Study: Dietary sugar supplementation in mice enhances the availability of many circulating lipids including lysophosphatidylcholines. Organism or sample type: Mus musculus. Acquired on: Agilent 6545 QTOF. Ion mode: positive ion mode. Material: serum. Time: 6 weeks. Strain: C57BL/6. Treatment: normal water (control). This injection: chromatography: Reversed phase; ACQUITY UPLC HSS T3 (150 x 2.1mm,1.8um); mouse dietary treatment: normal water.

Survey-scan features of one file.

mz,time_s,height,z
852.3,957,3.7e2,-
850.3,957,4.4e2,-
772.5,958,4.5e2,-
855.6,959,1.8e3,1
202.9,959,4.0e2,-
922.6,960,4.5e2,-
517.9,960,4.4e2,-
939.5,960,3.8e2,-
440.9,960,3.8e2,-
242.9,961,9.1e2,-
418.9,961,3.9e2,-
484.4,961,3.6e2,-
220.9,962,9.4e2,-
616.5,962,4.5e2,-
722.5,962,3.3e2,-
748.5,963,3.8e2,-
999.5,963,4.8e2,-
1107.5,964,6.2e2,-
1129.5,964,3.6e2,-
729.6,965,1.0e3,1
1085.5,965,5.6e2,1
791.5,965,3.7e2,-
925.5,966,1.7e3,1
792.6,966,1.2e3,-
770.6,966,6.2e2,-
703.6,966,4.9e2,-
501.4,966,3.8e2,-
429.4,966,1.2e3,1
931.6,966,5.4e2,-
369.4,966,5.0e2,-
756.6,966,4.9e2,-
284.3,966,4.9e2,-
283.3,967,1.2e3,-
625.6,967,6.4e2,1
704.5,967,3.3e2,-
734.6,968,3.9e2,-
851.6,969,5.3e2,-
1669.1,969,4.1e2,1
858.6,969,5.8e2,1
767.5,969,3.8e2,-
184.1,970,7.3e2,-
826.6,971,1.2e3,1
786.5,971,8.3e2,1
936.6,971,4.2e2,-
1691.1,971,3.8e2,1
840.6,971,1.8e3,1
794.1,971,5.6e2,-
528.4,972,5.1e2,-
794.6,972,4.9e2,-
999.5,972,3.3e2,-
873.5,972,1.3e3,-
1195.8,972,4.0e2,-
805.1,973,1.5e3,1
980.5,973,1.1e3,1
1586.1,973,5.1e2,1
385.3,974,8.3e2,-
862.5,974,7.2e2,1
940.5,974,4.7e2,-
891.5,974,3.1e2,-
1002.5,974,8.0e2,1
220.9,975,5.0e2,-
1024.5,975,3.9e2,-
199.0,975,3.6e2,-
817.6,975,3.1e2,-
716.4,976,4.0e2,-
885.5,976,1.5e3,1
880.6,976,1.2e3,1
242.9,976,5.3e2,-
332.3,976,5.1e2,-
908.5,976,2.9e2,-
863.6,977,1.1e3,1
732.6,977,4.0e2,-
700.6,978,1.0e3,-
846.5,979,5.2e2,-
915.5,979,3.5e2,-
522.6,979,4.1e2,-
738.5,979,3.5e2,-
1562.1,979,3.2e2,1
916.5,980,8.1e2,-
793.1,980,7.6e2,-
821.6,980,5.1e2,-
898.6,980,5.0e2,1
790.5,980,1.2e3,-
748.5,980,4.6e2,-
867.5,980,4.5e2,-
771.1,980,4.5e2,-
1567.1,980,4.2e2,-
806.1,981,6.3e2,-
1171.8,981,5.4e2,-
722.5,981,5.3e2,-
1185.3,981,5.0e2,-
803.6,981,4.3e2,-
1588.1,981,4.0e2,1
672.4,981,2.7e2,-
957.5,981,1.1e3,-
1480.1,981,5.9e2,1
794.6,981,3.9e2,-
1566.1,982,6.2e2,-
682.6,982,4.8e2,-
1184.3,982,3.5e2,-
763.6,982,3.3e2,-
1172.3,982,4.4e2,-
1259.3,982,3.9e2,-
1269.8,982,3.9e2,-
704.5,982,3.4e2,-
769.6,983,1.6e3,1
1193.8,983,5.1e2,-
1202.3,983,4.8e2,-
1184.8,983,4.7e2,-
880.0,983,4.5e2,-
762.6,983,1.4e3,-
978.5,983,1.3e3,1
184.1,983,1.0e3,-
1538.6,983,8.5e2,1
1258.8,983,4.6e2,-
1201.8,983,3.8e2,1
1193.3,983,3.6e2,1
1247.8,983,3.1e2,-
770.1,984,1.3e3,-
1188.8,984,3.7e2,-
1148.8,984,3.5e2,-
879.5,984,5.1e2,-
1258.3,984,4.0e2,-
802.6,985,6.7e2,-
1161.3,985,6.1e2,-
891.0,985,4.2e2,-
1270.3,985,3.2e2,-
838.5,985,1.6e3,1
1451.8,985,3.2e2,-
841.5,985,3.0e2,-
817.6,986,4.6e2,-
842.5,986,3.3e2,-
813.6,986,3.1e2,-
984.5,986,2.8e2,-
917.5,986,4.7e2,-
1428.9,986,4.5e2,1
958.5,986,4.1e2,-
936.6,987,3.9e2,-
933.5,987,3.5e2,-
1450.8,987,4.4e2,-
1000.5,988,6.1e2,1
484.4,989,3.9e2,-
264.9,989,3.2e2,-
440.4,990,4.0e2,-
332.3,991,4.9e2,-
764.6,991,4.5e2,-
678.6,992,4.9e2,-
1004.5,993,4.4e2,-
842.6,994,9.9e2,-
874.6,994,8.4e2,-
794.1,994,5.1e2,-
842.6,994,3.3e2,-
893.5,994,3.1e2,-
822.5,994,1.4e3,1
832.6,994,1.1e3,-
563.4,994,4.7e2,-
720.6,994,4.6e2,-
763.5,994,3.4e2,-
732.5,994,2.9e2,-
812.6,995,6.4e2,1
864.5,995,5.9e2,-
386.4,995,4.6e2,-
828.6,995,1.1e3,-
502.4,995,1.0e3,1
479.4,995,9.2e2,-
673.6,995,9.2e2,1
641.5,995,7.3e2,1
913.6,995,7.2e2,-
394.4,995,5.6e2,-
161.1,995,5.5e2,-
843.6,995,5.1e2,-
722.5,995,4.5e2,-
709.5,996,1.3e3,1
199.0,996,8.7e2,-
625.5,996,8.0e2,-
933.5,996,4.4e2,-
672.4,996,3.7e2,-
727.6,996,2.9e2,-
805.6,996,1.8e3,-
257.1,996,3.0e2,-
834.6,997,1.8e3,1
283.3,997,1.6e3,-
1502.9,997,1.4e3,1
409.3,997,1.3e3,1
280.3,997,1.1e3,-
748.5,997,9.7e2,1
795.6,997,4.2e2,-
558.5,997,3.1e2,-
816.6,997,1.7e3,1
177.0,997,1.6e3,-
338.3,997,1.5e3,1
619.4,997,1.2e3,1
582.5,997,8.3e2,1
829.6,997,6.6e2,-
846.6,997,6.0e2,1
856.6,997,4.9e2,-
838.6,997,4.8e2,-
775.5,997,4.1e2,-
778.5,997,3.6e2,-
1480.9,998,1.8e3,1
